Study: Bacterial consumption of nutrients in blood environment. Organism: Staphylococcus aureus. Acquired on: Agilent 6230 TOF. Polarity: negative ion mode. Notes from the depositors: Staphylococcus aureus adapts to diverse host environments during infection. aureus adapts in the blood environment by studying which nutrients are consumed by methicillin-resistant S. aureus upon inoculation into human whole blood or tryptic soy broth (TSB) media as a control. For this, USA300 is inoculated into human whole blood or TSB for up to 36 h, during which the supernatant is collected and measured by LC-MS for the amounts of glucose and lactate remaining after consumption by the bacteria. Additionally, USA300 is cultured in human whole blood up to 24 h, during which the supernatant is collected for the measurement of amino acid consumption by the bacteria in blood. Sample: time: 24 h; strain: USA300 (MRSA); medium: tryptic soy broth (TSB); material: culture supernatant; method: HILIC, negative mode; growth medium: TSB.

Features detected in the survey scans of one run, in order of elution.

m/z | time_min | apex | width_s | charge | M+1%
439.197 | 5.07 | 4.4e4 | 6 | 1 | 43
393.188 | 5.07 | 4.3e4 | 18 | - | -
260.038 | 5.07 | 4.0e4 | 6 | - | -
497.219 | 5.07 | 3.4e4 | 14 | - | -
433.221 | 5.07 | 2.6e4 | 5 | - | -
88.040 | 5.07 | 2.3e4 | 10 | - | -
449.222 | 5.07 | 2.3e4 | 5 | - | -
594.269 | 5.07 | 2.1e4 | 10 | - | -
253.094 | 5.07 | 1.7e4 | 4 | - | -
675.307 | 5.07 | 1.6e4 | 4 | - | -
409.094 | 5.07 | 1.5e4 | 4 | - | -
516.266 | 5.08 | 4.3e4 | 5 | - | -
530.280 | 5.08 | 3.6e4 | 5 | - | -
447.200 | 5.08 | 3.5e4 | 6 | - | -
574.274 | 5.08 | 2.7e4 | 4 | - | -
663.310 | 5.08 | 2.6e4 | 5 | - | -
476.219 | 5.08 | 2.5e4 | 8 | - | -
676.372 | 5.08 | 2.4e4 | 5 | - | -
409.185 | 5.08 | 2.3e4 | 4 | - | -
645.323 | 5.08 | 2.2e4 | 5 | - | -
348.132 | 5.08 | 2.0e4 | 4 | - | -
172.020 | 5.08 | 1.8e4 | 4 | - | -
506.241 | 5.08 | 1.6e4 | 5 | - | -
808.312 | 5.08 | 1.5e4 | 4 | - | -
720.373 | 5.08 | 8.8e3 | 4 | - | -
562.277 | 5.10 | 4.3e4 | 8 | 1 | 29
448.224 | 5.10 | 3.5e4 | 11 | - | -
714.435 | 5.10 | 2.9e4 | 4 | - | -
682.377 | 5.10 | 2.8e4 | 4 | - | -
702.399 | 5.10 | 1.4e4 | 4 | - | -
661.357 | 5.10 | 1.2e4 | 4 | - | -
778.391 | 5.10 | 1.1e4 | 4 | - | -
1122.616 | 5.10 | 1.1e4 | 3 | - | -
704.375 | 5.10 | 7.9e3 | 4 | - | -
217.081 | 5.12 | 3.6e4 | 5 | - | -
373.205 | 5.12 | 3.5e4 | 7 | - | -
767.465 | 5.12 | 3.2e4 | 5 | - | -
843.468 | 5.12 | 2.0e4 | 5 | 1 | 50
315.081 | 5.12 | 1.8e4 | 5 | - | -
815.465 | 5.12 | 1.2e4 | 4 | - | -
